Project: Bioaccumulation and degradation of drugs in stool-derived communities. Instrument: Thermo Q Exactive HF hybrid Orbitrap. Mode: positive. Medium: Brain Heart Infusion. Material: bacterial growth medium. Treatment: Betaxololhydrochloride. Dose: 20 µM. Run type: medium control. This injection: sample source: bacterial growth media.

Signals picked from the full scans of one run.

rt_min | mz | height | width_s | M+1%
0.52 | 111.0205 | 1.6e6 | 4 | -
0.52 | 112.0182 | 6.8e5 | 4 | -
0.52 | 214.1070 | 6.0e5 | 7 | -
0.52 | 367.1064 | 4.0e5 | 5 | -
0.53 | 162.0663 | 4.5e6 | 6 | 9
0.53 | 271.2017 | 1.9e6 | 3 | 15
0.53 | 231.1164 | 1.9e6 | 8 | -
0.53 | 116.0708 | 1.8e6 | 12 | -
0.53 | 166.0975 | 1.2e6 | 3 | -
0.53 | 158.1176 | 1.0e6 | 5 | -
0.53 | 206.1289 | 8.3e5 | 6 | -
0.53 | 120.0657 | 6.4e5 | 14 | -
0.53 | 326.2074 | 6.1e5 | 2 | -
0.53 | 305.1860 | 4.4e5 | 4 | -
0.53 | 207.1242 | 4.1e5 | 6 | -
0.53 | 289.1757 | 4.0e5 | 3 | -
0.53 | 373.9621 | 3.9e5 | 2 | -
0.53 | 257.1861 | 4.0e6 | 3 | 14
0.53 | 356.2546 | 3.8e6 | 2 | 20
0.53 | 124.0871 | 3.5e6 | 6 | 7
0.53 | 185.1285 | 2.1e6 | 4 | 13
0.53 | 144.1020 | 2.0e6 | 6 | -
0.53 | 121.0762 | 1.9e6 | 5 | -
0.53 | 236.1282 | 1.8e6 | 3 | 14
0.53 | 239.1391 | 1.3e6 | 3 | -
0.53 | 188.0741 | 1.3e6 | 7 | -
0.53 | 172.0969 | 1.3e6 | 4 | -
0.53 | 275.1390 | 1.3e6 | 4 | 23
0.53 | 398.2287 | 1.2e6 | 2 | 16
0.53 | 98.0604 | 1.1e6 | 6 | -
0.53 | 312.0642 | 9.0e5 | 2 | -
0.53 | 291.1705 | 8.2e5 | 3 | -
0.53 | 109.0227 | 8.2e5 | 4 | -
0.53 | 390.2390 | 7.7e5 | 2 | -
0.53 | 212.1282 | 6.8e5 | 3 | -
0.53 | 299.1603 | 6.5e5 | 3 | -
0.53 | 265.1546 | 5.4e5 | 3 | -
0.53 | 251.1392 | 4.3e5 | 8 | -
0.53 | 229.1547 | 3.7e5 | 7 | -
0.53 | 92.0373 | 3.6e5 | 7 | -
0.54 | 169.0972 | 3.3e6 | 2 | -
0.54 | 188.1282 | 2.1e6 | 3 | -
0.54 | 112.0759 | 2.0e6 | 5 | -
0.54 | 285.1441 | 1.9e6 | 3 | -
0.54 | 230.1390 | 1.7e6 | 3 | -
0.54 | 227.0114 | 1.4e6 | 2 | -
0.54 | 452.1829 | 1.2e6 | 2 | -
0.54 | 342.2389 | 1.1e6 | 3 | -
0.54 | 310.0485 | 9.4e5 | 2 | -
0.54 | 171.1129 | 8.3e5 | 2 | -
0.54 | 343.2229 | 7.4e5 | 2 | -
0.54 | 116.0821 | 7.4e5 | 3 | -
0.54 | 279.1702 | 7.3e5 | 2 | -
0.54 | 324.1918 | 6.5e5 | 2 | -
0.54 | 475.2588 | 5.8e5 | 2 | -
0.54 | 150.0584 | 4.8e5 | 13 | -
0.54 | 410.2286 | 4.7e5 | 2 | -
0.54 | 273.1446 | 4.5e5 | 3 | -
0.54 | 289.1576 | 4.1e5 | 2 | -
0.54 | 280.1270 | 4.1e5 | 3 | -
0.54 | 313.1757 | 3.8e5 | 4 | -
0.54 | 241.1184 | 3.8e5 | 3 | -
0.55 | 384.2129 | 4.5e6 | 3 | 19
0.55 | 155.0815 | 1.9e6 | 5 | -
0.55 | 152.0343 | 1.9e6 | 2 | -
0.55 | 169.0608 | 1.6e6 | 2 | -
0.55 | 300.1344 | 7.8e5 | 3 | -
0.55 | 182.0813 | 6.6e5 | 6 | -
0.55 | 267.1342 | 5.6e5 | 3 | -
0.55 | 180.1132 | 4.9e5 | 3 | -
0.55 | 213.1234 | 4.3e5 | 2 | -
0.55 | 126.0745 | 3.6e5 | 7 | -
0.55 | 141.1023 | 3.6e5 | 3 | -
0.55 | 319.1864 | 3.3e6 | 6 | -
0.55 | 167.0815 | 1.8e6 | 2 | -
0.55 | 301.2123 | 1.8e6 | 2 | -
0.55 | 243.1704 | 1.0e6 | 3 | -
0.55 | 402.0748 | 8.9e5 | 2 | -
0.55 | 233.9884 | 7.9e5 | 2 | -
0.55 | 406.1953 | 7.1e5 | 2 | -
0.55 | 258.1451 | 5.9e5 | 2 | -
0.55 | 223.1078 | 5.4e5 | 3 | -
0.55 | 275.1600 | 4.5e5 | 2 | -
0.56 | 128.5138 | 4.5e6 | 2 | -
0.56 | 117.0059 | 4.5e6 | 2 | -
0.56 | 252.1230 | 4.3e6 | 5 | 14
0.56 | 196.9567 | 3.4e6 | 5 | -
0.56 | 217.9772 | 3.2e6 | 3 | -
0.56 | 175.9828 | 2.7e6 | 11 | -
0.56 | 97.0400 | 2.2e6 | 5 | -
0.56 | 453.3072 | 2.1e6 | 3 | -
0.56 | 212.0918 | 1.5e6 | 5 | -
0.56 | 199.1442 | 1.3e6 | 3 | -
0.56 | 241.0271 | 1.1e6 | 2 | -
0.56 | 198.1126 | 9.2e5 | 2 | -
0.56 | 126.0915 | 7.6e5 | 11 | -
0.56 | 259.1654 | 6.8e5 | 2 | -
0.56 | 264.1230 | 3.7e5 | 2 | -
0.56 | 224.1394 | 3.3e5 | 3 | -
0.57 | 147.0074 | 4.1e6 | 2 | -
0.57 | 158.0634 | 2.2e6 | 6 | -
0.57 | 324.8763 | 1.9e6 | 6 | -
0.57 | 176.9507 | 1.4e6 | 2 | -
0.57 | 164.0741 | 8.7e5 | 1 | -
0.57 | 365.9029 | 4.0e6 | 3 | -
0.57 | 223.9684 | 1.5e6 | 4 | -
0.58 | 111.0555 | 1.3e6 | 3 | -
0.58 | 274.1837 | 1.0e6 | 2 | -
0.58 | 402.8902 | 3.4e6 | 5 | -
0.58 | 221.9731 | 2.7e6 | 8 | -
0.58 | 255.9630 | 2.5e6 | 6 | -
0.58 | 134.9563 | 2.2e6 | 6 | -
0.59 | 62.9905 | 3.7e6 | 7 | -
0.59 | 81.0041 | 2.6e6 | 6 | -
0.59 | 63.0070 | 2.5e6 | 7 | -
0.59 | 260.9559 | 1.7e6 | 5 | -
0.60 | 143.9902 | 1.5e6 | 4 | -
0.60 | 294.9934 | 1.9e6 | 2 | -
0.60 | 64.2394 | 9.1e5 | 3 | -
0.61 | 165.5012 | 2.8e6 | 5 | -
0.61 | 161.0268 | 1.8e6 | 4 | -
0.61 | 246.9313 | 1.7e6 | 6 | -
0.61 | 195.1228 | 1.2e6 | 5 | -
0.61 | 65.9941 | 2.6e6 | 6 | -
0.62 | 62.0190 | 4.4e6 | 8 | -
0.62 | 145.9857 | 3.9e6 | 5 | -
0.62 | 83.0166 | 1.8e6 | 7 | -
0.63 | 257.9630 | 4.3e6 | 5 | -
0.63 | 115.0504 | 3.1e6 | 4 | -
0.63 | 453.3074 | 2.0e6 | 2 | -
0.65 | 124.0758 | 3.9e6 | 11 | -
0.65 | 146.0601 | 2.9e6 | 5 | -
0.65 | 273.1809 | 1.9e6 | 9 | -
0.65 | 194.1541 | 1.8e6 | 98 | -
0.65 | 274.1836 | 1.2e6 | 4 | -
0.65 | 153.9933 | 1.2e6 | 2 | -
0.65 | 305.1707 | 3.2e6 | 8 | -
0.65 | 162.0775 | 2.8e6 | 4 | -
0.65 | 160.0969 | 2.3e6 | 3 | -
0.66 | 204.1231 | 2.0e6 | 4 | -
0.67 | 174.1124 | 1.1e6 | 2 | -
0.67 | 142.0865 | 7.2e5 | 4 | -
0.67 | 339.1374 | 2.9e6 | 3 | -
0.67 | 108.0446 | 2.2e6 | 5 | -
0.67 | 147.0075 | 2.2e6 | 4 | -
0.67 | 72.0812 | 1.8e6 | 5 | -
0.67 | 176.9508 | 1.0e6 | 4 | -
0.67 | 170.0812 | 6.6e5 | 4 | -
0.68 | 154.0863 | 4.7e6 | 6 | -
0.68 | 81.0195 | 3.5e6 | 2 | -
0.68 | 186.0760 | 1.8e6 | 5 | -
0.68 | 104.0709 | 1.8e6 | 4 | -
0.68 | 180.9418 | 5.7e5 | 3 | -
0.69 | 74.0969 | 4.6e6 | 4 | -
0.69 | 149.0710 | 3.9e6 | 4 | -
0.69 | 138.0914 | 3.2e6 | 9 | -
0.69 | 78.8253 | 2.8e6 | 3 | -
0.69 | 220.9760 | 2.2e6 | 5 | -
0.69 | 229.1547 | 2.1e6 | 5 | -
0.69 | 301.1184 | 1.7e6 | 5 | -
0.69 | 384.3471 | 9.6e5 | 2 | -
0.69 | 283.1053 | 7.4e5 | 3 | -
0.69 | 208.0969 | 1.3e6 | 4 | -
0.69 | 199.1886 | 1.2e6 | 69 | -
0.69 | 361.0482 | 1.1e6 | 3 | -
0.69 | 313.1439 | 1.1e6 | 64 | -
0.69 | 233.0956 | 9.6e5 | 4 | -
0.69 | 204.0867 | 9.2e5 | 5 | -
0.70 | 117.0059 | 2.7e6 | 6 | -
0.70 | 207.1856 | 2.3e6 | 5 | -
0.70 | 221.9678 | 1.3e6 | 7 | -
0.71 | 260.9758 | 5.5e5 | 2 | -
0.71 | 128.5139 | 2.6e6 | 6 | -
0.71 | 72.0813 | 1.6e6 | 2 | -
0.71 | 188.0918 | 1.4e6 | 5 | -
0.71 | 111.0205 | 9.8e5 | 13 | -
0.71 | 108.0008 | 7.4e5 | 3 | -
0.71 | 81.0142 | 6.3e5 | 3 | -
0.71 | 177.1023 | 5.9e5 | 6 | -
0.71 | 260.9992 | 5.3e5 | 4 | -
0.71 | 278.0146 | 5.1e5 | 2 | -
0.71 | 309.1452 | 4.5e5 | 3 | -
0.72 | 128.0708 | 2.4e6 | 6 | -
0.72 | 201.1235 | 1.5e6 | 5 | -
0.72 | 199.9754 | 1.5e6 | 4 | -
0.72 | 213.1023 | 1.3e6 | 4 | -
0.72 | 236.0951 | 8.1e5 | 4 | -
0.72 | 239.1392 | 7.7e5 | 6 | -
0.72 | 368.9027 | 6.7e5 | 2 | -
0.72 | 224.1394 | 6.3e5 | 5 | -
0.72 | 282.1450 | 5.9e5 | 2 | -
0.72 | 122.0966 | 3.7e6 | 4 | -
0.72 | 168.0632 | 3.2e6 | 2 | -
0.72 | 309.1557 | 1.1e6 | 5 | -
0.72 | 331.9151 | 1.1e6 | 3 | -
0.72 | 511.2554 | 1.1e6 | 4 | -
0.72 | 120.0810 | 8.8e5 | 4 | -
0.72 | 296.0693 | 6.6e5 | 4 | -
0.72 | 237.1234 | 6.5e5 | 5 | -
0.72 | 441.9994 | 4.6e5 | 4 | -
0.73 | 173.1285 | 4.2e6 | 7 | 10
0.73 | 98.0604 | 3.7e6 | 2 | -
0.73 | 263.9988 | 1.5e6 | 2 | -
0.73 | 241.1699 | 1.4e6 | 5 | -
0.73 | 198.1126 | 1.0e6 | 9 | -
0.73 | 132.0657 | 8.3e5 | 2 | -
0.73 | 227.0115 | 5.4e5 | 2 | -
0.73 | 191.1391 | 4.6e5 | 2 | -
0.73 | 222.9720 | 4.6e5 | 2 | -
0.73 | 387.2028 | 4.3e5 | 3 | -
0.73 | 139.0948 | 4.2e5 | 2 | -
0.73 | 331.1381 | 4.1e5 | 2 | -
0.74 | 114.0552 | 2.2e6 | 4 | -
0.74 | 370.2338 | 1.2e6 | 6 | 28
0.74 | 342.0748 | 8.9e5 | 4 | -
0.74 | 301.0483 | 6.9e5 | 4 | -
0.74 | 169.9774 | 4.5e5 | 8 | -
0.74 | 338.3421 | 3.3e5 | 18 | -
0.74 | 156.0656 | 3.6e6 | 3 | -
0.74 | 174.0761 | 1.8e6 | 3 | -
0.74 | 139.9880 | 1.2e6 | 18 | -
0.74 | 196.0580 | 7.3e5 | 2 | -
0.74 | 89.5072 | 6.4e5 | 11 | -
0.74 | 112.0182 | 4.6e5 | 3 | -
0.75 | 79.0347 | 3.6e6 | 1 | -
0.75 | 78.8252 | 8.2e5 | 2 | -
0.75 | 288.1344 | 6.2e5 | 5 | -
0.75 | 439.1322 | 4.9e5 | 3 | -
0.75 | 307.1653 | 3.7e5 | 3 | -
0.76 | 159.1129 | 1.4e6 | 6 | -
0.76 | 247.1077 | 9.3e5 | 4 | -
0.76 | 296.1354 | 8.6e5 | 6 | -
0.76 | 291.1342 | 7.3e5 | 7 | -
0.76 | 212.0918 | 6.1e5 | 9 | -
0.76 | 305.8996 | 4.3e5 | 7 | -
0.76 | 340.2234 | 3.9e5 | 5 | -
0.76 | 128.1072 | 3.7e5 | 12 | -
0.77 | 169.0761 | 4.4e6 | 4 | -
0.77 | 227.1543 | 4.0e6 | 6 | 17
0.77 | 184.9856 | 3.6e6 | 19 | 7
0.77 | 291.1551 | 1.4e6 | 5 | -
0.77 | 266.1653 | 1.2e6 | 6 | -
0.77 | 359.2653 | 5.2e5 | 4 | -
0.77 | 163.0867 | 4.9e5 | 6 | -
0.77 | 345.0794 | 4.8e5 | 2 | -
0.77 | 221.9734 | 3.7e5 | 4 | -
0.77 | 283.1656 | 3.5e5 | 7 | -
0.77 | 210.0762 | 3.3e5 | 4 | -
0.77 | 98.5124 | 3.5e6 | 9 | -
0.77 | 158.0813 | 2.1e6 | 5 | -
0.77 | 252.1232 | 6.2e5 | 6 | -
0.77 | 226.0122 | 5.2e5 | 7 | -
0.77 | 202.1076 | 4.1e5 | 5 | -
0.77 | 172.9565 | 3.5e5 | 8 | -
0.78 | 205.1701 | 4.6e6 | 5 | 15
0.78 | 88.1125 | 4.2e6 | 14 | -
0.78 | 138.9954 | 3.0e6 | 15 | -
0.78 | 176.0918 | 2.6e6 | 2 | -
0.78 | 328.9155 | 1.8e6 | 8 | -
0.78 | 200.9958 | 1.2e6 | 13 | -
0.78 | 287.8888 | 9.4e5 | 8 | -
0.78 | 317.0302 | 9.1e5 | 5 | -
0.78 | 238.1074 | 8.0e5 | 7 | -
0.78 | 184.0969 | 7.2e5 | 6 | -
0.78 | 358.0570 | 6.9e5 | 5 | -
0.78 | 70.0656 | 6.9e5 | 13 | -
0.78 | 235.1078 | 6.4e5 | 7 | -
0.78 | 269.1134 | 6.0e5 | 3 | -
0.78 | 284.1970 | 5.6e5 | 7 | -
0.78 | 111.0556 | 4.2e5 | 6 | -
0.78 | 143.9592 | 4.1e5 | 12 | -
0.78 | 227.9956 | 4.0e5 | 2 | -
0.78 | 188.9787 | 3.4e5 | 11 | -
0.79 | 180.1020 | 1.2e6 | 4 | -
0.79 | 224.0118 | 1.1e6 | 9 | -
0.79 | 261.1447 | 8.1e5 | 8 | -
0.79 | 210.1125 | 7.6e5 | 5 | -
0.79 | 110.5221 | 5.4e5 | 8 | -
0.79 | 376.0594 | 3.7e5 | 4 | -
0.79 | 274.2742 | 3.6e5 | 8 | -
0.79 | 186.1490 | 3.4e5 | 4 | -
0.79 | 257.1497 | 1.9e6 | 5 | 13
0.79 | 180.9898 | 1.8e6 | 16 | -
0.79 | 168.1133 | 1.7e6 | 3 | -
0.79 | 197.0922 | 1.6e6 | 3 | -
0.79 | 321.0696 | 1.2e6 | 4 | -
0.79 | 181.9883 | 7.7e5 | 11 | -
0.79 | 327.1553 | 6.4e5 | 6 | -
0.79 | 335.0326 | 5.4e5 | 5 | -
0.79 | 246.1337 | 5.1e5 | 8 | -
0.79 | 455.2867 | 4.7e5 | 4 | -
0.79 | 280.1810 | 4.6e5 | 7 | -
0.79 | 214.1069 | 4.5e5 | 10 | -
0.79 | 112.0760 | 3.6e5 | 7 | -
0.80 | 130.0864 | 2.2e6 | 5 | -
0.80 | 183.9891 | 1.4e6 | 16 | -
0.80 | 441.2710 | 1.3e6 | 4 | 19
0.80 | 211.1265 | 9.9e5 | 6 | -
0.80 | 280.0433 | 9.4e5 | 4 | -
0.80 | 336.1897 | 8.4e5 | 5 | -
0.80 | 255.1341 | 7.9e5 | 7 | -
0.80 | 234.1337 | 7.7e5 | 3 | -
0.80 | 425.9718 | 7.1e5 | 7 | -
0.80 | 223.9884 | 7.1e5 | 17 | -
0.80 | 345.2218 | 5.0e5 | 8 | -
0.80 | 287.1602 | 3.6e5 | 7 | -
0.80 | 439.9840 | 3.5e5 | 5 | -
0.80 | 268.1293 | 3.3e5 | 5 | -
0.81 | 110.0651 | 2.3e6 | 3 | -
0.81 | 113.9639 | 2.3e6 | 15 | -
0.81 | 159.9692 | 2.1e6 | 15 | -
0.81 | 97.9691 | 1.3e6 | 15 | -
0.81 | 493.2661 | 9.5e5 | 4 | 23
0.81 | 194.1038 | 7.3e5 | 5 | -
0.81 | 279.1336 | 6.5e5 | 6 | -
0.81 | 95.0608 | 5.4e5 | 10 | -
0.81 | 396.2131 | 5.2e5 | 5 | -
0.81 | 109.0227 | 5.0e5 | 6 | -
0.81 | 200.0854 | 4.4e5 | 3 | -
0.81 | 236.0530 | 4.2e5 | 3 | -
0.81 | 123.0967 | 4.1e5 | 5 | -
0.81 | 267.1330 | 3.9e5 | 10 | -
0.81 | 270.0173 | 3.8e5 | 3 | -
0.81 | 178.0864 | 3.7e5 | 5 | -
0.81 | 138.0551 | 3.4e5 | 8 | -
0.81 | 84.0812 | 1.5e6 | 35 | -
0.81 | 437.1169 | 1.5e6 | 4 | 20
0.81 | 271.1653 | 1.3e6 | 7 | 13
0.81 | 423.1031 | 9.5e5 | 4 | 25
0.81 | 129.0660 | 8.4e5 | 5 | -
0.81 | 100.1124 | 4.3e5 | 18 | -
0.81 | 252.1344 | 3.9e5 | 8 | -
0.82 | 245.1498 | 1.6e6 | 6 | -
0.82 | 118.0653 | 1.6e6 | 10 | -
0.82 | 113.0348 | 1.1e6 | 3 | -
0.82 | 140.9958 | 5.2e5 | 17 | -
0.82 | 175.1191 | 3.8e5 | 7 | -
0.82 | 464.1287 | 3.7e5 | 2 | -
0.82 | 253.1176 | 3.4e5 | 12 | -
0.83 | 344.2182 | 2.6e6 | 9 | -
0.83 | 187.1078 | 7.1e5 | 4 | -
0.83 | 249.0059 | 3.9e5 | 3 | -
0.83 | 152.0707 | 1.2e6 | 7 | -
0.83 | 277.1396 | 1.0e6 | 6 | -
0.83 | 340.0592 | 1.0e6 | 5 | -
0.83 | 328.1770 | 6.6e5 | 5 | -
0.83 | 255.1705 | 6.2e5 | 6 | -
0.83 | 241.1184 | 4.0e5 | 9 | -
0.83 | 179.0791 | 3.7e5 | 3 | -
0.84 | 197.1109 | 2.4e6 | 6 | -
0.84 | 299.0326 | 1.6e6 | 5 | -
0.84 | 480.1548 | 8.9e5 | 3 | 22
0.84 | 143.0816 | 7.2e5 | 4 | -
0.84 | 153.1023 | 5.5e5 | 6 | -
0.84 | 294.0537 | 5.4e5 | 5 | -
0.84 | 252.0843 | 4.7e5 | 4 | -
0.84 | 366.2004 | 3.8e5 | 5 | -
0.84 | 342.2025 | 3.7e5 | 9 | -
0.85 | 115.0868 | 1.7e6 | 5 | -
0.85 | 192.0690 | 1.3e6 | 5 | -
0.85 | 192.0768 | 5.9e5 | 6 | -
0.85 | 285.0169 | 1.6e6 | 4 | -
0.85 | 172.0969 | 1.4e6 | 8 | -
0.85 | 310.2379 | 9.3e5 | 3 | -
0.85 | 280.0377 | 8.2e5 | 4 | -
0.85 | 209.1286 | 7.2e5 | 6 | -
0.85 | 130.1592 | 6.4e5 | 9 | -
0.85 | 337.1397 | 5.2e5 | 5 | -
0.85 | 285.1446 | 4.3e5 | 6 | -
0.85 | 239.1027 | 4.2e5 | 5 | -
0.85 | 467.2869 | 3.5e5 | 8 | -
0.86 | 323.0803 | 2.2e6 | 6 | -
0.86 | 252.1497 | 1.6e6 | 6 | 19
0.86 | 116.1436 | 1.5e6 | 18 | -
0.86 | 477.2437 | 1.4e6 | 3 | 19
0.86 | 268.1658 | 1.4e6 | 5 | 15
0.86 | 328.0592 | 1.4e6 | 6 | -
0.86 | 398.0217 | 1.3e6 | 5 | -
0.86 | 509.1810 | 1.2e6 | 4 | 24
0.86 | 266.0903 | 1.1e6 | 4 | -
0.86 | 326.0434 | 1.1e6 | 5 | -
0.86 | 466.1408 | 1.1e6 | 5 | 25
0.86 | 74.5247 | 6.5e5 | 6 | -
0.86 | 322.2378 | 6.4e5 | 4 | -
0.86 | 284.1006 | 6.2e5 | 4 | -
0.86 | 305.1133 | 6.0e5 | 6 | -
0.86 | 369.0859 | 5.6e5 | 6 | -
0.86 | 229.1315 | 4.8e5 | 6 | -
0.86 | 579.1436 | 3.8e5 | 3 | -
0.86 | 102.0553 | 3.7e5 | 7 | -
0.86 | 360.0189 | 3.4e5 | 6 | -
0.87 | 245.0956 | 1.2e6 | 3 | -
0.87 | 74.5233 | 9.8e5 | 6 | -
0.87 | 481.1385 | 6.2e5 | 4 | -
0.87 | 99.0556 | 3.0e6 | 5 | -
0.87 | 257.1649 | 1.6e6 | 7 | 17
0.87 | 171.1492 | 8.9e5 | 67 | -
0.87 | 268.1181 | 4.2e5 | 5 | -
0.88 | 136.0619 | 3.8e6 | 6 | -
0.88 | 170.0813 | 1.7e6 | 6 | -
